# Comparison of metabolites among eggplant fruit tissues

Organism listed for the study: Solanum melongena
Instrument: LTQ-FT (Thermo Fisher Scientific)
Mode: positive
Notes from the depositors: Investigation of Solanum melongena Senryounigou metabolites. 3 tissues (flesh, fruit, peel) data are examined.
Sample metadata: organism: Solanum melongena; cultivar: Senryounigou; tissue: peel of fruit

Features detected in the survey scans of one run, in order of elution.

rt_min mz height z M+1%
11.16 392.291 4.6e2 - -
11.21 391.295 5.2e2 - -
11.21 625.249 5.1e2 - -
11.21 378.055 3.7e2 - -
11.21 540.594 3.0e2 - -
11.26 540.947 1.5e3 3 61
11.26 810.394 9.5e2 - -
11.26 436.343 8.7e2 - -
11.26 1118.639 8.5e2 - -
11.26 266.233 5.7e2 - -
11.26 405.203 4.7e2 - -
11.26 625.458 4.7e2 - -
11.26 1118.599 3.2e2 - -
11.31 378.016 9.2e2 - -
11.31 392.277 3.6e2 - -
11.31 405.208 3.4e2 - -
11.31 377.030 3.0e2 - -
11.36 245.077 3.8e3 - -
11.36 235.176 8.6e2 - -
11.36 1119.818 7.0e2 - -
11.36 811.880 5.7e2 - -
11.36 324.209 5.7e2 - -
11.36 376.057 3.0e2 - -
11.36 378.012 2.9e2 - -
11.41 469.354 1.5e3 - -
11.41 1118.774 1.2e3 - -
11.41 376.019 1.0e3 - -
11.41 378.029 8.0e2 - -
11.41 1103.540 3.0e2 - -
11.46 811.397 6.6e2 - -
11.46 188.017 4.8e2 - -
11.56 625.276 3.3e3 - -
11.56 1104.711 9.9e2 - -
11.56 612.208 7.8e2 - -
11.56 610.247 6.6e2 - -
11.56 610.211 6.6e2 - -
11.56 380.023 5.5e2 - -
11.61 609.255 2.7e3 - -
11.61 609.295 2.4e3 - -
11.61 1232.793 2.1e3 1 91
11.61 173.128 1.8e3 - -
11.61 609.307 1.7e3 1 38
11.61 522.379 1.3e3 - -
11.61 810.395 1.1e3 - -
11.61 1101.577 8.8e2 - -
11.65 1101.744 1.9e3 1 81
11.65 1101.783 1.5e3 - -
11.65 380.301 1.5e3 - -
11.65 1119.778 1.1e3 - -
11.65 1119.695 1.0e3 - -
11.65 1124.683 8.5e2 - -
11.65 810.349 8.3e2 - -
11.65 1103.789 5.7e2 - -
11.70 380.038 9.3e2 - -
11.70 611.289 8.0e2 - -
11.70 625.292 5.3e2 - -
11.74 810.942 1.6e3 - -
11.74 236.184 9.2e2 - -
11.74 304.643 7.5e2 - -
11.74 405.197 6.0e2 - -
11.79 182.081 2.7e3 - -
11.79 378.016 9.2e2 - -
11.79 378.050 5.2e2 - -
11.83 469.364 4.2e2 - -
11.93 391.285 2.8e3 - -
11.93 306.101 2.1e3 - -
11.93 1101.536 1.1e3 - -
11.97 1232.795 1.7e3 1 60
11.97 173.128 1.5e3 - -
11.97 405.197 7.0e2 - -
11.97 625.249 4.4e2 - -
11.97 551.832 4.2e2 - -
12.02 445.219 3.6e3 - -
12.02 522.380 9.7e2 - -
12.02 811.375 8.4e2 - -
12.06 528.368 1.6e3 - -
12.06 609.229 1.0e3 - -
12.06 610.269 4.9e2 - -
12.16 376.032 7.3e2 - -
12.26 304.638 7.9e2 - -
12.26 610.299 7.3e2 - -
12.26 377.044 6.2e2 - -
12.26 1141.710 3.8e2 - -
12.30 469.354 1.5e3 1 41
12.30 1118.689 1.5e3 - -
12.30 1102.581 4.8e2 - -
12.30 609.321 4.7e2 - -
12.30 1101.861 3.2e2 - -
12.36 551.352 2.1e3 - -
12.36 249.206 1.0e3 - -
12.36 405.203 5.5e2 - -
12.36 380.027 4.6e2 - -
12.36 376.009 3.7e2 - -
12.40 1140.747 7.1e2 - -
12.40 436.343 5.7e2 - -
12.40 1118.859 4.3e2 - -
12.40 391.272 4.2e2 - -
12.40 540.593 3.9e2 - -
12.40 1123.593 3.5e2 - -
12.45 551.373 5.0e2 - -
12.45 1146.806 4.7e2 - -
12.45 1103.750 4.3e2 - -
12.45 266.235 3.0e2 - -
12.50 392.288 7.6e2 - -
12.50 378.029 6.3e2 - -
12.50 189.015 4.5e2 - -
12.55 540.612 2.0e3 - -
12.55 236.184 9.9e2 - -
12.55 812.420 5.7e2 - -
12.55 811.329 4.7e2 - -
12.55 610.247 4.1e2 - -
12.60 538.128 2.6e3 - -
12.60 541.282 1.1e3 - -
12.60 626.280 7.5e2 - -
12.60 1101.822 7.5e2 - -
12.65 551.854 1.9e3 2 43
12.65 304.634 1.1e3 - -
12.65 198.185 5.8e2 - -
12.70 810.394 1.1e3 - -
12.70 637.225 1.1e3 - -
12.70 391.274 5.8e2 - -
12.70 612.210 5.2e2 - -
12.70 1141.568 4.4e2 - -
12.70 1141.623 4.3e2 - -
12.75 378.050 6.0e2 - -
12.75 1118.554 4.4e2 - -
12.80 235.173 7.3e2 - -
12.80 286.085 6.3e2 - -
12.80 1139.482 5.9e2 - -
12.84 286.095 2.2e3 - -
12.84 235.177 9.8e2 - -
12.84 188.017 5.8e2 - -
12.94 1118.598 4.6e2 - -
12.94 811.351 3.4e2 - -
12.99 605.234 1.4e3 - -
12.99 378.016 1.2e3 - -
12.99 198.185 7.9e2 - -
12.99 436.343 6.2e2 - -
12.99 266.227 4.1e2 - -
12.99 378.057 3.7e2 - -
13.04 489.271 1.9e3 - -
13.09 249.209 4.0e2 - -
13.09 469.338 3.9e2 - -
13.09 391.269 3.7e2 - -
13.14 391.295 6.5e2 - -
13.14 1118.631 6.4e2 - -
13.19 286.092 4.1e3 - -
13.19 811.921 2.0e3 - -
13.19 381.036 1.0e3 - -
13.19 378.015 9.6e2 - -
13.19 611.288 8.1e2 - -
13.19 540.592 2.8e2 - -
13.24 391.285 2.9e3 - -
13.24 1118.773 1.3e3 - -
13.29 198.185 8.6e2 - -
13.29 1102.539 5.7e2 - -
13.29 625.248 4.4e2 - -
13.33 251.139 2.0e3 - -
13.33 811.330 5.7e2 - -
13.38 568.139 1.4e3 - -
13.38 810.895 1.1e3 - -
13.38 405.197 7.3e2 - -
13.38 1146.715 4.0e2 - -
13.43 253.154 3.2e3 - -
13.43 224.186 6.1e2 - -
13.48 1103.670 5.9e2 - -
13.48 551.329 5.1e2 - -
13.62 377.041 1.1e3 - -
13.72 166.086 1.3e3 - -
13.72 266.233 8.7e2 - -
13.76 251.141 2.8e3 - -
13.76 251.134 2.3e3 - -
13.76 570.267 1.8e3 - -
13.76 251.131 1.7e3 - -
13.81 1118.639 1.0e3 - -
13.81 294.264 8.1e2 - -
13.81 1123.738 5.9e2 - -
13.81 189.015 4.3e2 - -
13.85 389.159 1.8e3 - -
13.85 378.016 1.2e3 - -
13.85 198.186 9.4e2 - -
13.85 811.395 7.7e2 - -
13.90 379.039 1.0e3 - -
13.90 610.259 9.7e2 - -
13.90 610.234 5.1e2 - -
13.95 166.086 1.8e3 - -
13.95 540.947 1.7e3 - -
13.95 1123.679 1.6e3 1 59
13.95 485.214 1.1e3 - -
13.95 266.232 8.2e2 - -
13.99 166.086 3.3e3 - -
13.99 207.113 2.5e3 - -
13.99 603.219 2.2e3 - -
13.99 1119.778 8.6e2 - -
13.99 304.643 6.1e2 - -
14.04 556.364 1.8e3 - -
14.04 166.083 7.7e2 - -
14.04 1140.570 7.5e2 - -
14.09 541.282 1.1e3 - -
14.09 188.017 5.6e2 - -
